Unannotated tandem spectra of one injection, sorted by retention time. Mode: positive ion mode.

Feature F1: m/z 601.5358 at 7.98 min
252.2701 43
264.2694 518
282.2781 69
313.2733 50
337.2749 61
558.5628 91
566.5253 20
576.5710 1000
594.5469 28
594.5836 67
601.5376 684

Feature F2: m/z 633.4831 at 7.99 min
264.2668 90
313.2711 57
321.2128 25
337.2764 25
339.2904 24
345.3008 16
558.5632 34
576.5743 362
577.5078 17
594.5817 66
601.4786 34
601.5386 498
610.5702 25
610.5872 21
610.6207 25
611.4686 27
611.5473 100
633.4849 1000

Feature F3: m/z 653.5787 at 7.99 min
59.0634 140
263.2379 81
264.2396 58
264.2655 44
311.2378 41
339.2159 43
355.2854 365
356.2887 408
379.2860 479
380.2879 690
408.3182 68
548.4744 62
575.5096 69
576.5067 562
576.5730 233
601.5333 337
633.4844 1000
635.5400 38

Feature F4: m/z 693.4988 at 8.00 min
59.0629 92
321.2089 196
339.2255 83
341.3077 202
359.0328 62
361.0288 63
377.2355 58
385.2718 46
431.0882 104
576.5098 65
633.4794 446
651.5349 65
653.5551 319
669.5458 103
686.2042 583
686.5780 199
691.1534 55
691.5304 1000

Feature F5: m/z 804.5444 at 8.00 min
184.0732 459
185.0761 97
186.0773 71
264.2696 92
616.6036 193
621.4878 99
633.4800 136
634.6119 43
655.5549 53
686.2003 116
691.5296 138
693.5020 193
693.5418 420
745.4803 127
796.5373 67
796.5948 282
796.6682 855
804.5552 1000

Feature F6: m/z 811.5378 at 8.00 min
184.0731 510
185.0759 88
217.0175 157
616.6038 54
617.1798 121
617.5142 249
621.4862 113
631.6243 57
691.5209 57
693.5438 193
745.4827 106
793.6788 184
796.5950 86
796.6690 271
803.6993 80
804.5557 723
804.6956 1000
811.5311 86

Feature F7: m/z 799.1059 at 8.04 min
217.0173 251
225.0441 27
239.0957 26
264.2694 51
285.0102 28
299.0610 35
341.0191 99
355.0699 119
359.0288 193
411.0459 401
429.0887 276
587.0590 60
605.0747 133
618.6217 48
684.2023 1000
780.6735 145
781.0824 33
799.1014 56

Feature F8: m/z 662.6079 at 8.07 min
203.1793 69
269.2268 111
287.2377 201
341.3059 1000
361.2747 219
603.5358 110
627.5353 215
645.5460 406
659.5013 69

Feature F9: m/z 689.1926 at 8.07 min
287.2358 52
313.2573 52
341.3064 498
361.2729 53
379.2845 183
380.2873 221
381.2994 137
382.3043 202
387.2923 85
602.5223 218
627.5377 148
645.5449 185
653.5461 36
662.5695 367
671.5585 99
679.5714 1000
679.6525 73
689.1935 112

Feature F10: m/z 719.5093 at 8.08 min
59.0631 128
319.1943 240
341.3036 484
375.2200 115
379.2858 158
380.2862 164
382.3026 144
387.2869 175
602.5232 249
645.5360 179
659.4922 501
662.5652 372
671.5568 176
679.5676 1000
679.6536 174
688.5864 298
689.1630 142
719.5125 751

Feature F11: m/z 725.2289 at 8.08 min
59.0630 92
319.1953 290
337.2033 100
341.2359 89
341.3026 162
375.2220 106
602.5244 149
645.5475 123
659.4911 716
662.5745 250
664.9998 201
671.5565 122
679.5710 543
688.5945 160
689.1994 137
719.5189 1000
719.5790 945
725.2276 290

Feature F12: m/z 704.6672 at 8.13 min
59.0638 148
184.0722 24
313.2717 43
341.3064 14
387.2853 14
392.2932 24
623.4877 12
628.5923 28
628.6224 26
646.6185 14
653.5577 30
666.6376 17
668.5145 18
668.5594 36
668.5966 97
671.5568 405
683.5206 570
704.6656 1000

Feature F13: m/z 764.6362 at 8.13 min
184.0722 89
282.2805 62
313.2757 56
385.2728 47
392.2917 23
467.3740 101
491.3727 161
575.5043 114
623.5046 162
628.6019 60
668.5881 23
671.5555 184
683.5195 247
704.4874 33
704.5659 180
704.6655 1000

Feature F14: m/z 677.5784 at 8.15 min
337.2743 104
339.2908 45
365.3051 34
367.3220 148
579.5409 24
617.1791 83
629.5520 1000
647.5619 221
664.4618 53
664.5881 511
677.5878 40

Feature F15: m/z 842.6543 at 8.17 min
184.0732 170
313.2747 37
341.3048 49
392.2928 27
420.3245 24
591.5738 27
629.5538 19
732.3577 28
732.5901 379
784.5880 41
842.6642 1000

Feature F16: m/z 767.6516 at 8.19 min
59.0641 140
184.0727 326
185.0767 31
282.2728 27
282.2939 29
578.5384 41
625.5174 91
625.5660 53
626.4972 85
626.5307 212
626.5704 53
652.5258 98
707.4712 39
708.5153 66
724.4916 66
725.5285 33
732.6395 33
767.6439 1000

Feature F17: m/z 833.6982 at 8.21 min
184.0730 91
252.2687 31
264.2693 205
618.6224 69
630.6161 471
632.6321 79
648.6334 146
650.5215 47
774.5156 58
810.6035 166
810.6812 1000
833.6985 336

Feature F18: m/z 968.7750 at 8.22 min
650.5205 24
774.5174 31
810.6817 30
833.6025 1000
833.6998 110
968.7715 724

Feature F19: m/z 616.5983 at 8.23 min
250.2519 141
255.0038 8
255.0150 16
262.0836 8
262.2569 96
264.2678 280
264.2900 8
282.2784 62
557.1553 23
557.1761 35
598.5879 12
598.6086 48
616.5992 1000

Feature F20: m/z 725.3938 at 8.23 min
252.2685 100
264.2671 304
265.2697 49
342.3092 53
616.1924 85
616.6005 218
618.6191 145
621.0286 92
630.5546 123
630.6158 371
648.5023 49
648.5670 281
648.6292 1000
651.4190 66
651.5405 420
651.6489 413
665.0007 70
725.4037 219

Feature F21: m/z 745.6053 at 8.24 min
59.0629 131
184.0725 69
264.2680 78
345.2107 25
604.5391 193
616.1829 23
616.6032 58
618.6204 38
630.5541 32
630.6188 121
648.5654 69
648.6296 261
651.5344 72
651.6494 97
725.4055 109
725.4963 25
725.5339 78
745.6031 1000

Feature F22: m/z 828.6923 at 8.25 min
184.0735 757
197.0809 105
264.2693 66
618.6207 24
630.6195 124
632.6343 25
645.4808 20
648.6255 238
769.4824 30
793.6169 48
797.6948 53
810.6821 518
811.6227 24
815.7023 1000
828.6912 764

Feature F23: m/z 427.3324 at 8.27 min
86.0990 52
136.9320 160
146.8732 37
148.8884 45
162.9460 1000
165.0947 32
180.9576 329
184.0707 93
185.1202 101
198.9665 70
217.0238 128
222.0261 74
232.9954 208
233.0223 57
240.0328 95
258.0419 30
264.2672 367

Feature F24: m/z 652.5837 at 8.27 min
250.2550 98
262.2528 418
263.2382 73
264.2674 221
280.2647 88
337.2744 204
339.2931 187
353.3063 161
355.3214 265
445.0217 61
530.3226 87
598.5921 145
616.6035 1000
617.5502 940
634.4580 58
634.5110 349
634.6288 222
652.5800 958

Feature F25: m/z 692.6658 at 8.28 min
59.0633 152
262.2549 147
264.2681 62
337.2747 169
339.2920 132
353.3020 100
355.3216 231
577.5165 197
616.6013 478
617.5512 712
634.5094 95
634.6100 130
634.6425 89
652.5400 160
652.5944 350
652.6288 72
652.6629 57
692.6655 1000

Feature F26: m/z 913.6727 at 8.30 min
556.3434 21
654.6169 47
655.6184 269
778.6110 46
779.6122 436
837.6809 31
838.6883 1000
913.6689 993

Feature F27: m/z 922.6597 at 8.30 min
556.3412 27
654.6147 27
655.6216 35
778.6065 72
779.6121 58
837.6811 322
838.6858 159
913.6688 1000
922.6620 467

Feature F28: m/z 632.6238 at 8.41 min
264.2693 148
265.2729 197
266.2755 58
283.2828 28
284.2852 18
579.5342 248
602.6186 16
614.6152 60
619.5275 787
632.6274 1000

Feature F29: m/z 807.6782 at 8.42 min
59.0635 52
184.0736 299
185.0768 39
355.2841 117
381.3000 158
383.3164 46
549.4883 62
577.5199 103
579.5350 24
619.5266 68
632.5732 39
632.6240 211
636.6285 202
654.5654 359
654.6378 1000
747.4918 25
747.5834 29
807.6786 866

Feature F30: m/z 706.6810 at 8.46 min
59.0640 133
264.2697 9
630.6189 51
648.6285 12
670.6113 322
685.5386 166
704.4421 8
706.6829 1000

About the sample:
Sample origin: Rattus norvegicus
Preparation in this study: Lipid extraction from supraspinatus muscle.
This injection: setting: right shoulder; time: 0 days after surgery; material: supraspinatus muscle; health: rotator cuff tear
Dataset: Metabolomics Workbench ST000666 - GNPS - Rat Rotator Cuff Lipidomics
